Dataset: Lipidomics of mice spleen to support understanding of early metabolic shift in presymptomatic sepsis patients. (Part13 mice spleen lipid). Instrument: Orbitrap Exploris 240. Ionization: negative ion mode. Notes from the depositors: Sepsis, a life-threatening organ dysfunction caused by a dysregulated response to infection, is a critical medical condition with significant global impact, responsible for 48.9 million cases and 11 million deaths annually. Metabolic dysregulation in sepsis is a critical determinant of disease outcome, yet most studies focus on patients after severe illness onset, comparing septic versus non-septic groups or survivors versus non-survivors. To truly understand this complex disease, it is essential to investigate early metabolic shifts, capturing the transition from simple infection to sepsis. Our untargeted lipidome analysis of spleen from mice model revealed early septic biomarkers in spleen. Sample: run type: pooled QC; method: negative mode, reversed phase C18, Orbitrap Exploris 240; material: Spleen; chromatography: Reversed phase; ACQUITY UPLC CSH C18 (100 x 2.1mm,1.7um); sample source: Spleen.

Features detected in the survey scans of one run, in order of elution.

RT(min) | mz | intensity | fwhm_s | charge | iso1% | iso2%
14.22 | 463.114 | 4.3e5 | 7 | - | - | -
14.22 | 1355.296 | 3.9e5 | 5 | - | - | -
14.22 | 1435.314 | 3.8e5 | 5 | - | - | -
14.22 | 201.071 | 3.7e5 | 5 | - | - | -
14.22 | 1437.311 | 3.4e5 | 4 | - | - | -
14.22 | 227.496 | 3.0e5 | 4 | - | - | -
14.22 | 1176.281 | 2.8e5 | 5 | - | - | -
14.22 | 1417.249 | 2.8e5 | 12 | - | - | -
14.22 | 1425.179 | 2.8e5 | 8 | - | - | -
14.23 | 445.085 | 1.6e6 | 4 | 1 | 42 | -
14.23 | 1131.263 | 1.4e6 | 5 | 1 | 75 | 35
14.23 | 1430.118 | 1.1e6 | 16 | 1 | 70 | -
14.23 | 1129.263 | 1.1e6 | 7 | 1 | 101 | -
14.23 | 1405.187 | 8.0e5 | 7 | - | - | -
14.23 | 1418.153 | 5.8e5 | 14 | - | - | -
14.23 | 1334.302 | 4.7e5 | 4 | 1 | 122 | -
14.23 | 508.122 | 4.6e5 | 6 | - | - | -
14.23 | 877.213 | 4.6e5 | 4 | - | - | -
14.23 | 727.108 | 4.0e5 | 8 | 1 | 62 | 39
14.23 | 1407.185 | 3.6e5 | 3 | - | - | -
14.23 | 1489.084 | 3.1e5 | 13 | - | - | -
14.23 | 1266.141 | 2.8e5 | 11 | - | - | -
14.24 | 1337.267 | 1.8e6 | 6 | - | - | -
14.24 | 927.678 | 1.5e6 | 5 | 1 | 46 | 17
14.24 | 1403.183 | 1.2e6 | 7 | - | - | -
14.24 | 995.665 | 5.2e5 | 5 | 1 | 55 | -
14.24 | 817.158 | 4.6e5 | 8 | 1 | 61 | 62
14.24 | 1041.214 | 4.5e5 | 12 | 1 | 50 | -
14.24 | 1423.249 | 4.1e5 | 5 | - | - | -
14.24 | 1205.070 | 3.4e5 | 12 | 1 | 80 | -
14.24 | 1375.253 | 2.9e5 | 14 | - | - | -
14.25 | 1430.313 | 2.9e5 | 3 | - | - | -
14.27 | 1410.215 | 9.4e5 | 5 | 1 | 114 | -
14.27 | 1443.242 | 6.6e5 | 4 | - | - | -
14.27 | 1432.124 | 5.0e5 | 20 | - | - | -
14.27 | 1243.243 | 4.2e5 | 8 | 1 | 76 | 71
14.27 | 1454.258 | 3.2e5 | 5 | 1 | 56 | -
14.27 | 1452.259 | 2.9e5 | 5 | - | - | -
14.28 | 893.155 | 2.2e6 | 7 | 1 | 76 | 68
14.28 | 1363.210 | 1.1e6 | 6 | 1 | 79 | -
14.28 | 1445.246 | 9.9e5 | 5 | 1 | 93 | 67
14.28 | 804.106 | 6.1e5 | 8 | 1 | 75 | 45
14.28 | 1325.202 | 5.6e5 | 14 | 1 | 130 | -
14.28 | 1181.175 | 3.1e5 | 7 | - | - | -
14.28 | 1419.150 | 2.9e5 | 16 | - | - | -
14.28 | 1320.259 | 2.9e5 | 7 | - | - | -
14.28 | 1473.343 | 2.8e5 | 5 | 1 | 80 | -
14.29 | 1145.204 | 9.4e5 | 4 | 1 | 69 | 42
14.29 | 1143.206 | 7.4e5 | 4 | 1 | 111 | -
14.31 | 1257.288 | 1.3e6 | 4 | 1 | 100 | 93
14.31 | 1278.209 | 7.2e5 | 5 | 1 | 55 | 38
14.31 | 1481.141 | 2.8e5 | 10 | 1 | 139 | -
14.32 | 1258.150 | 5.9e5 | 4 | 1 | 74 | 90
14.32 | 1185.327 | 5.1e5 | 3 | 1 | 94 | 82
14.32 | 1256.148 | 2.9e5 | 3 | 1 | 115 | -
14.32 | 1405.119 | 2.8e5 | 4 | 1 | 94 | 61
14.33 | 1270.175 | 6.5e5 | 3 | 1 | 55 | 37
14.33 | 1276.213 | 5.2e5 | 5 | 1 | 101 | -
14.34 | 1360.183 | 2.9e5 | 10 | - | - | -
14.35 | 1307.276 | 1.4e6 | 3 | 1 | 121 | -
14.36 | 1343.160 | 5.0e5 | 7 | - | - | -
14.37 | 1384.276 | 5.6e5 | 8 | 1 | 114 | 97
14.37 | 1355.290 | 4.1e5 | 11 | 1 | 122 | -
14.38 | 206.973 | 7.4e5 | 14 | - | - | -
14.38 | 1344.161 | 6.7e5 | 10 | 1 | 131 | -
14.38 | 781.507 | 4.7e5 | 3 | 1 | 47 | -
14.38 | 705.597 | 4.2e5 | 3 | 1 | 43 | -
14.38 | 771.479 | 3.2e5 | 3 | 1 | 60 | 74
14.39 | 760.607 | 1.2e6 | 4 | 1 | 55 | -
14.39 | 1421.173 | 8.2e5 | 8 | 1 | 127 | -
14.39 | 791.536 | 4.1e5 | 4 | 1 | 65 | -
14.39 | 1436.215 | 3.3e5 | 10 | 1 | 80 | 77
14.39 | 1330.200 | 3.3e5 | 10 | - | - | -
14.40 | 1373.162 | 4.8e5 | 14 | 1 | 60 | 37
14.40 | 1281.280 | 4.7e5 | 10 | 1 | 63 | 44
14.41 | 846.659 | 1.6e6 | 4 | 1 | 54 | 40
14.41 | 656.575 | 1.1e6 | 4 | 1 | 44 | 34
14.41 | 873.676 | 6.4e5 | 3 | 1 | 54 | -
14.41 | 992.661 | 4.9e5 | 4 | 1 | 61 | -
14.41 | 1287.191 | 3.9e5 | 7 | 1 | 55 | -
14.41 | 1279.279 | 3.7e5 | 10 | 1 | 99 | -
14.43 | 924.674 | 1.4e6 | 5 | 1 | 71 | 23
14.43 | 1225.225 | 5.5e5 | 4 | 1 | 74 | 61
14.43 | 1223.226 | 3.5e5 | 6 | 1 | 105 | -
14.44 | 1301.245 | 6.9e5 | 4 | 1 | 85 | 92
14.44 | 1089.126 | 5.8e5 | 6 | - | - | -
14.44 | 1224.131 | 5.2e5 | 9 | 1 | 27 | -
14.44 | 1494.262 | 2.9e5 | 5 | 1 | 89 | -
14.45 | 1444.246 | 9.7e5 | 6 | - | - | -
14.45 | 1342.263 | 8.1e5 | 8 | 1 | 61 | 32
14.45 | 1263.141 | 4.5e5 | 9 | 1 | 124 | -
14.45 | 1255.217 | 3.1e5 | 25 | - | - | -
14.45 | 203.074 | 3.0e5 | 8 | - | - | -
14.45 | 1174.208 | 2.9e5 | 5 | - | - | -
14.46 | 1463.331 | 2.5e6 | 4 | 1 | 128 | -
14.46 | 1099.272 | 2.4e6 | 3 | 1 | 109 | 96
14.46 | 1367.150 | 1.7e6 | 17 | 1 | 115 | -
14.46 | 966.194 | 1.6e6 | 5 | 1 | 92 | 68
14.46 | 1457.203 | 1.5e6 | 19 | 1 | 142 | -
14.46 | 298.047 | 1.4e6 | 4 | - | - | -
14.46 | 299.044 | 1.1e6 | 3 | - | - | -
14.46 | 1395.573 | 1.1e6 | 3 | 1 | 138 | -
14.46 | 203.087 | 1.1e6 | 6 | - | - | -
14.46 | 1395.122 | 9.6e5 | 3 | 1 | 121 | -
14.46 | 1372.161 | 9.0e5 | 28 | - | - | -
14.46 | 877.215 | 7.6e5 | 3 | 1 | 64 | 64
14.46 | 1475.215 | 7.5e5 | 8 | 1 | 139 | -
14.46 | 875.143 | 7.4e5 | 6 | 1 | 86 | -
14.46 | 1359.191 | 6.4e5 | 5 | - | - | -
14.46 | 803.196 | 6.2e5 | 4 | 1 | 82 | 69
14.46 | 1442.181 | 6.2e5 | 5 | - | - | -
14.46 | 1408.324 | 5.2e5 | 3 | - | - | -
14.46 | 953.233 | 4.9e5 | 5 | - | - | -
14.46 | 206.997 | 4.5e5 | 3 | - | - | -
14.46 | 1396.639 | 4.5e5 | 3 | - | - | -
14.46 | 349.343 | 4.2e5 | 3 | 2 | 50 | -
14.46 | 349.094 | 4.1e5 | 3 | - | - | -
14.46 | 1431.321 | 4.1e5 | 4 | - | - | -
14.46 | 1471.298 | 4.0e5 | 5 | - | - | -
14.46 | 288.936 | 3.9e5 | 4 | - | - | -
14.46 | 349.592 | 3.5e5 | 3 | - | - | -
14.47 | 1233.256 | 2.5e6 | 6 | 1 | 121 | -
14.47 | 965.194 | 1.6e6 | 6 | - | - | -
14.47 | 1173.290 | 1.5e6 | 3 | 1 | 103 | 87
14.47 | 1421.347 | 1.3e6 | 4 | 1 | 102 | -
14.47 | 1409.329 | 9.4e5 | 3 | 1 | 80 | 69
14.47 | 1026.253 | 8.7e5 | 5 | 1 | 103 | 44
14.47 | 1025.248 | 7.6e5 | 5 | - | - | -
14.47 | 304.914 | 5.1e5 | 9 | - | - | -
14.47 | 952.236 | 4.9e5 | 5 | - | - | -
14.47 | 1083.149 | 4.0e5 | 3 | 1 | 53 | -
14.47 | 226.966 | 3.9e5 | 5 | - | - | -
14.47 | 1451.260 | 3.8e5 | 9 | - | - | -
14.47 | 446.906 | 3.6e5 | 7 | - | - | -
14.47 | 242.056 | 3.6e5 | 3 | - | - | -
14.49 | 1426.335 | 5.9e5 | 5 | 1 | 96 | 83
14.49 | 1479.205 | 5.6e5 | 8 | 1 | 70 | -
14.50 | 1488.223 | 5.5e5 | 8 | - | - | -
14.50 | 1484.234 | 4.4e5 | 8 | 1 | 143 | -
14.54 | 1361.207 | 1.0e6 | 11 | 1 | 119 | -
14.54 | 1283.194 | 9.1e5 | 7 | 1 | 114 | -
14.55 | 1285.194 | 1.5e6 | 10 | 1 | 85 | 64
14.55 | 1384.108 | 3.4e5 | 4 | 1 | 78 | 57
14.57 | 1314.194 | 4.8e5 | 31 | 1 | 68 | 50
14.58 | 694.635 | 1.3e6 | 4 | 1 | 45 | 21
14.58 | 684.607 | 3.7e5 | 3 | 1 | 46 | -
14.59 | 1163.163 | 8.4e5 | 6 | 1 | 43 | -
14.60 | 1331.305 | 8.3e5 | 5 | 1 | 101 | 107
14.60 | 1342.194 | 8.0e5 | 5 | 1 | 87 | -
14.60 | 1117.211 | 7.3e5 | 8 | 1 | 60 | -
14.60 | 1332.172 | 5.8e5 | 5 | 1 | 89 | 70
14.60 | 1360.266 | 3.6e5 | 3 | - | - | -
14.60 | 1259.344 | 3.2e5 | 3 | 1 | 104 | 95
14.60 | 668.620 | 3.1e5 | 3 | 1 | 45 | -
14.61 | 1425.341 | 4.5e5 | 4 | 1 | 127 | -
14.61 | 1350.234 | 4.4e5 | 5 | 1 | 108 | -
14.61 | 1346.192 | 3.2e5 | 3 | - | - | -
14.61 | 1330.173 | 3.0e5 | 5 | 1 | 123 | -
14.62 | 1097.201 | 2.3e6 | 6 | 1 | 104 | 106
14.62 | 1025.161 | 1.2e6 | 10 | 1 | 96 | 103
14.62 | 1382.300 | 1.1e6 | 3 | 1 | 120 | 95
14.62 | 1381.303 | 7.3e5 | 3 | - | - | -
14.62 | 1029.159 | 4.0e5 | 7 | - | - | -
14.62 | 1341.188 | 3.3e5 | 4 | - | - | -
14.63 | 1225.226 | 8.3e5 | 6 | 1 | 85 | 55
14.63 | 1301.243 | 6.5e5 | 6 | 1 | 108 | 109
14.63 | 1223.228 | 6.1e5 | 6 | 1 | 88 | -
14.67 | 680.620 | 1.9e6 | 4 | 1 | 52 | 13
14.67 | 670.591 | 4.9e5 | 4 | - | - | -
14.67 | 1482.345 | 4.6e5 | 3 | 1 | 95 | -
14.67 | 1427.116 | 3.7e5 | 14 | - | - | -
14.67 | 294.953 | 2.9e5 | 5 | - | - | -
14.67 | 1475.119 | 2.8e5 | 6 | - | - | -
14.68 | 240.059 | 2.6e6 | 4 | 1 | 11 | -
14.68 | 1173.289 | 2.2e6 | 3 | 1 | 112 | -
14.68 | 241.056 | 2.1e6 | 4 | - | - | -
14.68 | 387.097 | 1.5e6 | 4 | 1 | 31 | 19
14.68 | 298.047 | 1.1e6 | 3 | - | - | -
14.68 | 242.943 | 9.1e5 | 65 | - | - | -
14.68 | 1248.307 | 9.1e5 | 4 | 1 | 93 | 56
14.68 | 1100.273 | 8.9e5 | 3 | 1 | 73 | 51
14.68 | 299.043 | 7.6e5 | 3 | - | - | -
14.68 | 951.233 | 7.3e5 | 5 | 1 | 84 | 72
14.68 | 878.216 | 6.9e5 | 3 | 1 | 63 | 35
14.68 | 1470.563 | 6.5e5 | 3 | 1 | 100 | -
14.68 | 1099.273 | 6.3e5 | 4 | - | - | -
14.68 | 877.214 | 5.9e5 | 5 | - | - | -
14.68 | 1247.305 | 5.9e5 | 4 | - | - | -
14.68 | 1496.365 | 5.6e5 | 4 | 1 | 72 | 55
14.68 | 1469.123 | 5.2e5 | 3 | 2 | 126 | -
14.68 | 1025.252 | 4.6e5 | 5 | 1 | 74 | 65
14.68 | 1495.361 | 3.5e5 | 4 | - | - | -
14.68 | 514.893 | 3.1e5 | 11 | - | - | -
14.70 | 1237.148 | 8.4e5 | 5 | - | - | -
14.70 | 203.087 | 8.2e5 | 5 | - | - | -
14.70 | 1313.183 | 7.5e5 | 4 | - | - | -
14.70 | 789.144 | 3.4e5 | 6 | - | - | -
14.70 | 201.071 | 3.0e5 | 5 | - | - | -
14.70 | 1147.095 | 2.8e5 | 5 | - | - | -
14.71 | 1474.117 | 2.8e5 | 5 | - | - | -
14.73 | 1379.227 | 3.2e5 | 46 | 1 | 137 | -
14.74 | 1374.245 | 3.4e5 | 7 | 1 | 106 | -
14.75 | 1433.212 | 3.0e5 | 8 | - | - | -
14.76 | 1499.159 | 4.7e5 | 16 | - | - | -
14.76 | 1313.204 | 4.0e5 | 9 | - | - | -
14.76 | 1452.263 | 4.0e5 | 8 | 1 | 112 | 91
14.78 | 1434.212 | 3.4e5 | 8 | 1 | 131 | -
14.81 | 1173.290 | 8.6e5 | 5 | 1 | 110 | -
14.82 | 1225.226 | 8.4e5 | 6 | 1 | 88 | 57
14.82 | 1301.245 | 7.3e5 | 7 | 1 | 108 | -
14.82 | 1223.228 | 5.6e5 | 7 | 1 | 120 | -
14.82 | 567.088 | 3.1e5 | 5 | 1 | 40 | 36
14.84 | 875.145 | 8.0e5 | 6 | - | - | -
14.84 | 1415.232 | 5.3e5 | 3 | 1 | 131 | -
14.84 | 1406.194 | 3.7e5 | 3 | 1 | 102 | 93
14.84 | 1424.250 | 3.5e5 | 3 | 1 | 116 | -
14.84 | 1414.228 | 3.4e5 | 3 | - | - | -
14.85 | 1097.201 | 2.9e6 | 5 | 1 | 104 | 105
14.85 | 1028.161 | 7.9e5 | 6 | 1 | 58 | 22
14.85 | 803.105 | 7.5e5 | 6 | - | - | -
14.85 | 876.146 | 7.4e5 | 5 | 1 | 82 | 45
14.85 | 804.106 | 6.5e5 | 5 | 1 | 66 | 47
14.85 | 1405.326 | 5.6e5 | 3 | 1 | 132 | -
14.85 | 1283.194 | 5.5e5 | 10 | 1 | 115 | -
14.85 | 893.155 | 3.1e5 | 9 | - | - | -
14.85 | 995.076 | 2.9e5 | 7 | 1 | 83 | 82
14.85 | 894.155 | 2.9e5 | 9 | 1 | 91 | -
14.86 | 1086.129 | 1.5e6 | 6 | 1 | 106 | 69
14.86 | 1085.128 | 1.3e6 | 7 | - | - | -
14.86 | 1025.162 | 1.2e6 | 6 | - | - | -
14.86 | 1175.179 | 1.1e6 | 5 | 1 | 113 | -
14.86 | 1367.148 | 8.5e5 | 7 | - | - | -
14.86 | 1116.211 | 4.4e5 | 7 | - | - | -
14.87 | 1439.193 | 8.2e5 | 21 | - | - | -
14.87 | 1456.318 | 7.8e5 | 4 | 1 | 100 | 84
14.87 | 1455.319 | 4.7e5 | 3 | - | - | -
14.88 | 1489.284 | 6.9e5 | 12 | 1 | 97 | 69
14.88 | 241.056 | 6.6e5 | 4 | - | - | -
14.89 | 225.025 | 2.6e6 | 4 | - | - | -
14.89 | 240.059 | 9.0e5 | 4 | 1 | 11 | -
14.89 | 1248.306 | 8.0e5 | 3 | 1 | 99 | 77
14.89 | 298.047 | 6.6e5 | 4 | - | - | -
14.89 | 951.233 | 6.4e5 | 4 | 1 | 84 | 77
14.89 | 1247.306 | 6.0e5 | 3 | - | - | -
14.89 | 1025.252 | 5.0e5 | 5 | 1 | 94 | 74
14.89 | 299.043 | 4.6e5 | 4 | - | - | -
14.89 | 1321.328 | 3.5e5 | 4 | 1 | 121 | -
14.91 | 684.606 | 1.0e6 | 5 | 1 | 49 | 42
14.92 | 1440.193 | 1.2e6 | 21 | 1 | 110 | 87
14.92 | 711.625 | 4.6e5 | 4 | 1 | 41 | -
14.96 | 1375.247 | 3.6e5 | 9 | 1 | 91 | 71
14.96 | 1451.262 | 3.0e5 | 9 | 1 | 137 | -
14.98 | 461.116 | 6.3e5 | 6 | 1 | 44 | 27
14.98 | 1302.245 | 5.1e5 | 5 | 1 | 95 | 77
14.98 | 1225.227 | 4.9e5 | 5 | 1 | 73 | 58
14.98 | 1301.245 | 3.9e5 | 6 | - | - | -
14.98 | 1224.228 | 3.4e5 | 5 | - | - | -
14.98 | 1165.260 | 3.3e5 | 4 | 1 | 61 | 54
15.07 | 743.139 | 1.9e6 | 9 | 1 | 73 | 57
15.08 | 224.027 | 2.2e6 | 3 | 1 | 7 | 7
15.08 | 1277.301 | 7.5e5 | 7 | 1 | 117 | -
15.08 | 240.059 | 5.4e5 | 5 | - | - | -
15.08 | 1026.253 | 4.4e5 | 4 | 1 | 88 | 57
15.08 | 965.194 | 3.9e5 | 15 | 1 | 81 | 85
15.08 | 696.651 | 3.8e5 | 4 | 1 | 50 | 23
15.08 | 1487.289 | 3.8e5 | 16 | 1 | 143 | -
15.08 | 241.056 | 3.6e5 | 5 | - | - | -
15.08 | 1099.272 | 3.4e5 | 5 | - | - | -
15.08 | 1248.310 | 2.9e5 | 5 | 1 | 97 | 55
15.09 | 313.078 | 2.9e6 | 5 | 1 | 23 | 15
15.09 | 297.047 | 1.9e6 | 3 | - | - | -
15.09 | 225.025 | 1.7e6 | 3 | - | - | -
15.09 | 298.047 | 4.6e5 | 3 | - | - | -
15.09 | 1025.252 | 4.2e5 | 4 | - | - | -
15.09 | 1321.329 | 4.1e5 | 4 | 1 | 118 | -
15.09 | 1100.273 | 3.9e5 | 4 | 1 | 84 | 59
15.09 | 1396.351 | 2.9e5 | 4 | 1 | 95 | 82
15.09 | 299.043 | 2.7e5 | 3 | - | - | -
15.12 | 1281.300 | 4.8e5 | 8 | - | - | -
15.18 | 1471.961 | 5.9e5 | 7 | 1 | 90 | -
15.19 | 1421.949 | 8.7e5 | 4 | 1 | 86 | 38
15.21 | 1428.320 | 4.0e5 | 10 | 1 | 106 | 91
15.23 | 1447.965 | 2.9e6 | 5 | 1 | 89 | 43
15.23 | 1469.947 | 6.6e5 | 4 | 1 | 93 | -
15.24 | 1427.320 | 3.0e5 | 11 | - | - | -
15.26 | 239.060 | 2.7e6 | 5 | - | - | -
15.26 | 313.078 | 1.8e6 | 5 | 1 | 21 | 16
15.26 | 224.027 | 1.4e6 | 4 | 1 | 9 | 7
15.26 | 297.047 | 1.1e6 | 4 | - | - | -
15.26 | 225.025 | 1.1e6 | 4 | - | - | -
15.26 | 1025.163 | 5.7e5 | 5 | 1 | 84 | 86
15.26 | 240.058 | 3.6e5 | 4 | - | - | -
15.26 | 1099.270 | 3.0e5 | 5 | 1 | 101 | 91
15.30 | 1473.980 | 6.3e5 | 5 | 1 | 93 | 42
15.42 | 1423.965 | 4.7e5 | 5 | 1 | 83 | 42
15.43 | 239.060 | 1.8e6 | 4 | - | - | -
15.43 | 313.078 | 1.2e6 | 4 | 1 | 22 | 12
15.43 | 224.027 | 8.9e5 | 4 | 1 | 8 | 5
15.43 | 297.047 | 7.6e5 | 4 | - | - | -
15.43 | 225.025 | 6.8e5 | 4 | - | - | -
15.46 | 1449.980 | 1.9e6 | 5 | 1 | 92 | 43
15.47 | 1471.962 | 4.4e5 | 5 | 1 | 91 | -
15.48 | 1470.272 | 3.2e5 | 30 | 1 | 119 | 110
15.49 | 1475.995 | 6.6e5 | 5 | 1 | 86 | 43
15.58 | 224.027 | 5.2e5 | 3 | 1 | 9 | -
15.58 | 297.047 | 4.7e5 | 3 | - | - | -
15.59 | 225.025 | 3.8e5 | 3 | - | - | -
15.67 | 1451.996 | 7.8e5 | 5 | 1 | 87 | 43
15.71 | 1478.011 | 3.5e5 | 5 | 1 | 89 | 41
15.73 | 223.028 | 2.4e6 | 4 | - | - | -
15.73 | 297.047 | 2.9e5 | 5 | - | - | -
15.74 | 224.027 | 2.7e5 | 4 | 1 | 7 | -
15.88 | 223.028 | 1.5e6 | 4 | - | - | -
20.98 | 306.919 | 3.5e5 | 201 | - | - | -
20.99 | 238.932 | 3.1e5 | 212 | - | - | -
21.00 | 439.888 | 3.7e5 | 8 | - | - | -
21.01 | 371.901 | 4.8e5 | 8 | - | - | -
21.02 | 520.910 | 1.2e6 | 7 | 1 | 10 | 4
21.02 | 202.079 | 1.1e6 | 5 | 1 | 10 | -
21.02 | 792.859 | 4.6e5 | 5 | 1 | 16 | -
21.02 | 430.928 | 4.1e5 | 7 | 1 | 25 | 16
21.02 | 203.087 | 3.8e5 | 5 | - | - | -
21.02 | 634.890 | 3.6e5 | 7 | 1 | 29 | 17
21.02 | 702.877 | 2.9e5 | 6 | 1 | 33 | -
21.02 | 860.847 | 2.9e5 | 5 | 1 | 22 | -
21.03 | 316.948 | 1.9e6 | 7 | 1 | 7 | -
21.03 | 248.960 | 1.9e6 | 11 | 1 | 6 | -
21.03 | 384.935 | 1.4e6 | 7 | 1 | 8 | 2
21.03 | 452.922 | 1.4e6 | 6 | 1 | 7 | -
21.03 | 362.941 | 1.3e6 | 8 | 1 | 20 | 14
21.03 | 588.897 | 1.2e6 | 6 | 1 | 11 | 4
21.03 | 656.885 | 8.9e5 | 5 | 1 | 13 | 5
21.03 | 294.953 | 8.7e5 | 9 | 1 | 21 | -
21.03 | 582.880 | 6.2e5 | 7 | 1 | 10 | -
21.03 | 724.872 | 5.9e5 | 6 | 1 | 16 | -
21.03 | 536.884 | 4.6e5 | 5 | - | - | -
21.03 | 672.859 | 4.3e5 | 5 | - | - | -
21.03 | 566.903 | 4.1e5 | 7 | 1 | 23 | 25
21.03 | 498.915 | 3.8e5 | 7 | 1 | 17 | 13
21.03 | 786.841 | 3.8e5 | 5 | 1 | 22 | -
21.03 | 468.896 | 3.5e5 | 6 | - | - | -
21.03 | 740.846 | 3.4e5 | 6 | - | - | -
21.03 | 808.833 | 3.3e5 | 5 | - | - | -
21.03 | 854.828 | 3.0e5 | 5 | 1 | 27 | -
21.04 | 226.966 | 9.0e5 | 11 | 1 | 14 | 17
21.04 | 378.918 | 6.8e5 | 12 | - | - | -
21.04 | 650.867 | 5.4e5 | 7 | 1 | 14 | -
21.04 | 718.854 | 5.0e5 | 6 | 1 | 18 | 9
21.04 | 514.893 | 5.0e5 | 8 | - | - | -
21.04 | 604.871 | 4.2e5 | 6 | - | - | -
21.04 | 446.905 | 3.9e5 | 10 | - | - | -
21.06 | 310.931 | 3.8e5 | 19 | - | - | -
21.12 | 235.926 | 1.4e6 | 11 | 1 | 6 | -
21.12 | 249.978 | 1.3e6 | 3 | - | - | -
21.12 | 239.949 | 9.1e5 | 3 | - | - | -
21.12 | 225.897 | 9.1e5 | 3 | - | - | -
21.12 | 217.866 | 3.9e5 | 3 | - | - | -
21.12 | 229.921 | 3.8e5 | 3 | - | - | -
21.59 | 249.978 | 5.3e5 | 3 | - | - | -
21.60 | 352.853 | 3.2e5 | 3 | - | - | -
